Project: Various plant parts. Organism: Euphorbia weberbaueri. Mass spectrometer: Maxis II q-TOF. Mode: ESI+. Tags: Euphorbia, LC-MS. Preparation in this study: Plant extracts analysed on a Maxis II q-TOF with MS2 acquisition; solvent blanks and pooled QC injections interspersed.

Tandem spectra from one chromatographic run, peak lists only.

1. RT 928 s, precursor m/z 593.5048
[83.088, 10%] | [88.074, 18%] | [95.088, 13%] | [109.064, 10%] | [109.100, 14%] | [123.115, 10%] | [139.083, 21%] | [159.114, 14%] | [165.089, 10%] | [175.148, 9%] | [177.161, 16%] | [195.146, 9%] | [201.155, 13%] | [225.129, 9%] | [229.121, 11%] | [237.129, 9%] | [293.149, 10%] | [295.188, 8%] | [313.178, 35%] | [337.175, 36%] | [338.173, 16%] | [397.385, 100%] | [398.387, 29%] | [409.383, 11%] | [434.779, 8%] | [449.392, 9%] | [508.544, 28%] | [509.560, 18%]

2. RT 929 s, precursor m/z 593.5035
[83.050, 5%] | [88.075, 37%] | [95.083, 6%] | [110.057, 9%] | [119.084, 9%] | [121.105, 6%] | [134.105, 6%] | [163.204, 7%] | [181.106, 6%] | [182.106, 6%] | [203.175, 6%] | [204.136, 24%] | [207.208, 8%] | [231.208, 9%] | [262.102, 7%] | [263.155, 10%] | [276.122, 33%] | [295.170, 9%] | [313.176, 7%] | [315.298, 13%] | [338.179, 7%] | [397.379, 100%] | [398.376, 6%] | [409.392, 18%] | [508.545, 16%] | [524.842, 6%] | [533.343, 7%] | [591.267, 6%]

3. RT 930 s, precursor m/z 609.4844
[121.065, 4%] | [174.127, 4%] | [204.138, 25%] | [276.123, 100%] | [277.126, 16%] | [294.132, 38%] | [295.135, 8%] | [350.195, 44%] | [351.198, 9%]

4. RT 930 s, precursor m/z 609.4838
[121.064, 6%] | [174.127, 5%] | [202.125, 5%] | [204.137, 24%] | [205.143, 5%] | [248.129, 5%] | [250.144, 4%] | [276.122, 100%] | [277.126, 18%] | [294.133, 44%] | [295.136, 6%] | [350.195, 48%] | [351.199, 10%]

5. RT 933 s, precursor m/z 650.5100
[88.076, 97%] | [89.082, 36%] | [93.032, 35%] | [99.114, 29%] | [107.092, 30%] | [117.087, 25%] | [127.032, 25%] | [133.096, 26%] | [137.107, 26%] | [159.070, 33%] | [165.004, 25%] | [173.133, 35%] | [175.129, 30%] | [175.148, 26%] | [199.146, 26%] | [204.141, 28%] | [217.198, 26%] | [222.105, 25%] | [233.172, 28%] | [264.225, 25%] | [308.191, 29%] | [324.290, 41%] | [335.157, 91%] | [350.267, 27%] | [395.179, 100%] | [601.478, 37%] | [648.482, 27%] | [650.520, 59%]

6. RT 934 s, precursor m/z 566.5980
[80.947, 23%] | [82.943, 13%] | [83.020, 58%] | [119.084, 9%] | [135.078, 7%] | [157.100, 8%] | [175.077, 12%] | [185.098, 7%] | [209.101, 11%] | [225.129, 11%] | [237.136, 8%] | [255.221, 9%] | [267.177, 24%] | [268.178, 9%] | [277.157, 8%] | [285.184, 10%] | [286.184, 7%] | [295.169, 30%] | [296.171, 15%] | [313.177, 100%] | [314.192, 20%] | [327.343, 6%] | [441.294, 6%] | [507.374, 18%] | [508.392, 9%] | [508.546, 16%] | [509.552, 7%] | [525.394, 10%]

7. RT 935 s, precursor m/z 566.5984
[80.946, 23%] | [82.947, 12%] | [83.021, 84%] | [83.042, 7%] | [109.101, 9%] | [119.083, 7%] | [171.074, 7%] | [171.116, 7%] | [175.079, 13%] | [185.102, 7%] | [211.166, 9%] | [225.126, 7%] | [227.105, 8%] | [239.180, 11%] | [243.137, 8%] | [253.157, 7%] | [267.177, 15%] | [268.178, 7%] | [277.155, 7%] | [282.276, 7%] | [295.171, 40%] | [313.176, 100%] | [314.180, 14%] | [397.379, 7%] | [507.384, 15%] | [508.538, 8%] | [547.435, 8%] | [548.441, 8%]

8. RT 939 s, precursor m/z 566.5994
[80.947, 19%] | [83.019, 9%] | [119.085, 6%] | [121.100, 8%] | [123.114, 7%] | [135.046, 7%] | [163.115, 8%] | [171.081, 9%] | [171.119, 10%] | [173.095, 9%] | [187.107, 10%] | [191.106, 6%] | [207.119, 7%] | [211.167, 14%] | [225.121, 13%] | [267.175, 18%] | [277.167, 6%] | [293.149, 7%] | [295.166, 32%] | [313.179, 100%] | [314.185, 15%] | [327.333, 9%] | [397.385, 7%] | [398.387, 6%] | [507.377, 7%] | [508.375, 8%] | [508.548, 24%] | [548.437, 8%]

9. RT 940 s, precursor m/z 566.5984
[80.940, 6%] | [80.945, 8%] | [81.067, 6%] | [83.020, 15%] | [109.100, 9%] | [133.068, 9%] | [189.157, 6%] | [196.127, 7%] | [201.092, 6%] | [203.141, 11%] | [207.111, 10%] | [211.105, 8%] | [211.165, 11%] | [231.109, 7%] | [233.176, 8%] | [267.171, 26%] | [277.157, 10%] | [285.184, 6%] | [295.164, 28%] | [296.176, 14%] | [313.178, 100%] | [314.178, 17%] | [507.386, 7%] | [508.539, 11%] | [525.391, 8%] | [547.433, 14%] | [548.443, 8%] | [549.435, 7%]

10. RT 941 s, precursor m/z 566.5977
[80.947, 14%] | [82.943, 10%] | [83.020, 49%] | [93.069, 7%] | [95.085, 8%] | [121.100, 7%] | [123.117, 9%] | [159.075, 8%] | [171.079, 10%] | [175.075, 7%] | [177.162, 7%] | [203.141, 11%] | [209.131, 14%] | [211.167, 9%] | [225.131, 9%] | [239.142, 10%] | [239.176, 8%] | [267.172, 21%] | [295.169, 54%] | [296.165, 11%] | [313.178, 100%] | [314.184, 16%] | [411.403, 8%] | [507.381, 12%] | [508.382, 9%] | [508.539, 24%] | [525.383, 15%] | [547.440, 15%]

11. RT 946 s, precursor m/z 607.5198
[102.095, 33%] | [109.098, 25%] | [121.065, 12%] | [123.116, 25%] | [125.032, 38%] | [135.113, 44%] | [149.130, 23%] | [163.160, 21%] | [177.164, 15%] | [191.179, 68%] | [191.203, 16%] | [196.139, 12%] | [201.168, 16%] | [203.179, 33%] | [205.199, 29%] | [217.195, 32%] | [231.212, 14%] | [233.226, 17%] | [243.217, 14%] | [276.124, 26%] | [285.253, 42%] | [294.161, 14%] | [314.190, 14%] | [327.296, 15%] | [339.301, 16%] | [382.202, 12%] | [409.382, 100%] | [410.390, 13%]

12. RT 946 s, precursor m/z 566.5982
[82.948, 6%] | [83.022, 15%] | [83.058, 6%] | [121.064, 7%] | [145.066, 6%] | [147.080, 6%] | [149.080, 8%] | [161.096, 8%] | [173.098, 6%] | [175.120, 6%] | [183.118, 6%] | [203.140, 10%] | [207.114, 7%] | [211.171, 10%] | [225.126, 12%] | [253.129, 10%] | [255.136, 6%] | [267.173, 14%] | [295.166, 32%] | [313.179, 100%] | [314.183, 13%] | [331.192, 6%] | [397.385, 12%] | [507.372, 6%] | [508.542, 29%] | [509.555, 6%] | [547.434, 9%] | [548.438, 17%]

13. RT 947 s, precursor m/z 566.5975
[80.947, 10%] | [123.082, 6%] | [133.096, 8%] | [139.112, 8%] | [149.132, 10%] | [159.089, 15%] | [163.077, 8%] | [163.110, 7%] | [177.107, 7%] | [199.111, 6%] | [211.169, 18%] | [237.126, 6%] | [243.137, 8%] | [249.160, 7%] | [267.174, 20%] | [277.157, 13%] | [285.186, 16%] | [295.168, 30%] | [310.314, 9%] | [313.180, 100%] | [314.184, 19%] | [397.376, 14%] | [418.344, 6%] | [508.537, 22%] | [525.382, 6%] | [547.438, 8%] | [548.448, 7%] | [549.432, 10%]

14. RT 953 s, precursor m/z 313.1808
[80.960, 40%] | [83.099, 35%] | [85.055, 42%] | [91.052, 37%] | [121.064, 100%] | [123.045, 59%] | [145.103, 91%] | [151.082, 37%] | [157.106, 55%] | [173.129, 41%] | [175.074, 37%] | [177.093, 38%] | [182.119, 37%] | [183.075, 40%] | [199.104, 39%] | [200.109, 51%] | [201.128, 55%] | [205.101, 37%] | [210.110, 35%] | [219.141, 39%] | [225.130, 50%] | [227.110, 34%] | [237.129, 58%] | [241.127, 48%] | [267.171, 53%] | [277.156, 44%] | [295.045, 35%] | [295.161, 65%]

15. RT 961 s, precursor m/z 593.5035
[88.076, 25%] | [93.068, 5%] | [95.084, 11%] | [107.088, 5%] | [109.104, 6%] | [123.117, 4%] | [135.116, 6%] | [139.077, 13%] | [149.140, 5%] | [151.148, 4%] | [177.167, 13%] | [189.161, 9%] | [191.181, 7%] | [203.182, 5%] | [231.206, 4%] | [243.210, 5%] | [253.121, 5%] | [265.152, 6%] | [295.173, 7%] | [296.173, 6%] | [315.306, 13%] | [327.306, 8%] | [397.381, 100%] | [397.428, 4%] | [398.384, 22%] | [508.544, 25%] | [509.544, 5%]

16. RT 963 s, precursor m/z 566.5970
[107.051, 8%] | [109.098, 15%] | [149.058, 8%] | [155.079, 6%] | [159.084, 7%] | [171.077, 7%] | [175.144, 7%] | [191.180, 8%] | [195.114, 7%] | [203.141, 11%] | [213.083, 9%] | [225.123, 7%] | [249.167, 7%] | [265.158, 9%] | [267.172, 20%] | [277.155, 13%] | [295.168, 44%] | [296.168, 12%] | [299.300, 6%] | [309.335, 8%] | [313.178, 100%] | [313.224, 8%] | [314.185, 24%] | [315.300, 8%] | [409.377, 7%] | [508.538, 18%] | [509.540, 7%] | [547.435, 20%]

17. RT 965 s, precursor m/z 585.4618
[89.061, 12%] | [109.089, 11%] | [109.116, 13%] | [123.079, 11%] | [125.110, 12%] | [139.135, 10%] | [145.066, 16%] | [149.133, 18%] | [163.148, 12%] | [173.129, 14%] | [175.129, 10%] | [179.116, 11%] | [188.148, 10%] | [203.182, 21%] | [211.119, 13%] | [211.175, 12%] | [229.155, 10%] | [243.133, 11%] | [265.151, 16%] | [267.169, 27%] | [283.168, 100%] | [284.166, 15%] | [311.165, 24%] | [313.186, 38%] | [325.287, 12%] | [329.176, 12%] | [407.364, 12%] | [409.372, 20%]

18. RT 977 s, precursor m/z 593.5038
[83.048, 34%] | [83.072, 25%] | [88.071, 30%] | [95.083, 31%] | [96.088, 33%] | [111.117, 49%] | [121.097, 27%] | [123.113, 27%] | [135.116, 37%] | [163.159, 30%] | [175.107, 40%] | [177.159, 47%] | [188.122, 28%] | [189.167, 32%] | [191.181, 100%] | [203.175, 42%] | [218.193, 27%] | [249.127, 27%] | [293.151, 45%] | [295.167, 60%] | [313.179, 93%] | [327.306, 32%] | [395.357, 26%] | [397.378, 91%] | [398.387, 27%] | [409.385, 40%] | [410.385, 40%] | [508.551, 25%]

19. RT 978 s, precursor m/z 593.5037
[79.052, 16%] | [90.060, 10%] | [95.083, 9%] | [97.099, 13%] | [97.942, 8%] | [109.101, 10%] | [123.115, 9%] | [139.071, 19%] | [140.028, 9%] | [167.012, 10%] | [173.096, 8%] | [177.165, 28%] | [191.183, 17%] | [193.157, 10%] | [225.167, 9%] | [229.158, 8%] | [265.166, 19%] | [267.174, 21%] | [269.720, 9%] | [285.175, 9%] | [313.170, 17%] | [315.307, 19%] | [327.337, 11%] | [395.358, 9%] | [395.399, 9%] | [397.378, 100%] | [409.381, 12%] | [410.384, 22%]

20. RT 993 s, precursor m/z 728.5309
[237.076, 6%] | [239.094, 17%] | [257.101, 14%] | [261.075, 5%] | [279.086, 34%] | [280.091, 4%] | [297.095, 46%] | [298.098, 5%] | [335.148, 5%] | [353.158, 100%] | [354.161, 17%] | [369.224, 15%] | [409.220, 43%] | [410.220, 10%] | [411.230, 5%] | [427.232, 7%] | [465.283, 9%] | [512.352, 5%] | [539.354, 30%] | [540.359, 9%] | [541.365, 6%] | [595.413, 7%] | [596.418, 4%] | [651.481, 8%] | [666.524, 4%]

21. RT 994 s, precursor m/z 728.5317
[207.102, 6%] | [235.095, 5%] | [237.075, 9%] | [239.091, 15%] | [257.100, 14%] | [279.085, 31%] | [297.097, 52%] | [298.098, 9%] | [335.146, 4%] | [336.144, 5%] | [353.157, 100%] | [354.161, 19%] | [369.224, 16%] | [392.209, 4%] | [409.220, 42%] | [410.224, 12%] | [411.230, 5%] | [427.231, 5%] | [465.281, 9%] | [539.355, 30%] | [540.358, 8%] | [541.370, 6%] | [595.421, 8%] | [596.415, 4%] | [651.478, 8%] | [666.525, 11%] | [667.530, 5%]

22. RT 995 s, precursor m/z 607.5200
[95.084, 17%] | [97.101, 11%] | [109.101, 8%] | [121.100, 6%] | [123.119, 10%] | [133.097, 7%] | [135.118, 5%] | [149.132, 7%] | [163.150, 7%] | [177.166, 22%] | [189.159, 8%] | [191.182, 6%] | [203.176, 8%] | [205.194, 5%] | [217.197, 10%] | [219.209, 10%] | [263.143, 7%] | [265.163, 7%] | [285.251, 7%] | [285.280, 6%] | [299.277, 5%] | [313.175, 10%] | [327.299, 18%] | [339.310, 5%] | [353.171, 5%] | [409.380, 100%] | [410.387, 19%] | [559.509, 6%]

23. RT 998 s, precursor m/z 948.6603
[219.177, 9%] | [259.165, 3%] | [397.389, 4%] | [429.189, 18%] | [430.192, 6%] | [485.252, 38%] | [486.255, 6%] | [541.312, 67%] | [542.315, 20%] | [543.328, 3%] | [595.249, 16%] | [596.255, 7%] | [597.379, 13%] | [598.379, 5%] | [601.477, 4%] | [651.315, 35%] | [652.321, 12%] | [653.439, 9%] | [654.440, 3%] | [707.374, 44%] | [708.382, 22%] | [709.372, 3%] | [763.437, 45%] | [764.444, 19%] | [765.449, 5%] | [819.494, 7%] | [820.505, 5%] | [948.655, 100%]

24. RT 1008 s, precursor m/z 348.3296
[71.100, 16%] | [77.003, 12%] | [85.096, 17%] | [85.928, 14%] | [88.975, 12%] | [95.084, 38%] | [99.045, 12%] | [109.068, 13%] | [109.100, 27%] | [139.145, 13%] | [157.123, 12%] | [181.157, 13%] | [187.149, 11%] | [190.092, 12%] | [201.165, 12%] | [238.164, 12%] | [239.240, 73%] | [266.267, 13%] | [275.253, 19%] | [310.061, 14%] | [313.174, 16%] | [313.275, 100%] | [314.278, 53%] | [329.147, 13%] | [330.320, 30%] | [331.259, 27%] | [331.295, 36%] | [332.241, 12%]

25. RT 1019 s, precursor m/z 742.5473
[205.085, 8%] | [233.081, 6%] | [251.091, 97%] | [252.096, 12%] | [269.101, 100%] | [270.105, 15%] | [308.147, 12%] | [309.150, 6%] | [311.110, 6%] | [329.122, 5%] | [381.226, 44%] | [382.230, 10%] | [423.238, 4%] | [441.247, 9%] | [493.348, 10%] | [553.371, 19%] | [554.374, 6%] | [665.495, 6%]

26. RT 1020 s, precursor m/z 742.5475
[205.085, 7%] | [233.081, 5%] | [251.091, 98%] | [252.094, 13%] | [269.102, 100%] | [270.105, 16%] | [308.146, 8%] | [309.149, 5%] | [311.111, 10%] | [329.122, 6%] | [381.226, 54%] | [382.228, 10%] | [423.235, 5%] | [441.245, 16%] | [493.348, 10%] | [553.370, 25%] | [554.372, 8%] | [665.494, 10%]

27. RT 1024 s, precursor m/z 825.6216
[334.164, 33%] | [335.167, 7%] | [350.160, 5%] | [352.175, 100%] | [353.178, 19%] | [448.233, 4%] | [464.299, 32%] | [465.302, 10%] | [524.319, 7%] | [576.421, 7%] | [636.443, 11%] | [637.448, 5%] | [748.567, 4%] | [825.618, 12%]

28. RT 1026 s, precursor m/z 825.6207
[334.164, 32%] | [335.167, 5%] | [350.158, 6%] | [352.175, 100%] | [353.178, 18%] | [464.298, 35%] | [465.300, 9%] | [524.318, 6%] | [576.421, 5%] | [636.442, 10%] | [748.565, 5%] | [825.613, 11%]

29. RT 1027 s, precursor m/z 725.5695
[250.144, 48%] | [251.147, 7%] | [294.133, 100%] | [295.135, 17%] | [312.143, 32%] | [313.147, 5%] | [406.255, 12%] | [424.266, 14%] | [425.272, 4%] | [536.391, 20%] | [537.395, 6%]

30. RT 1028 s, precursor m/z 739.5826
[251.091, 24%] | [269.102, 87%] | [290.137, 5%] | [306.133, 11%] | [308.148, 100%] | [309.151, 18%] | [311.113, 8%] | [324.143, 6%] | [326.159, 35%] | [327.161, 5%] | [348.145, 9%] | [381.225, 15%] | [404.204, 6%] | [420.276, 4%] | [438.283, 31%] | [439.286, 8%] | [478.280, 5%] | [493.349, 4%] | [550.406, 19%] | [551.410, 6%] | [553.366, 7%] | [662.530, 4%]
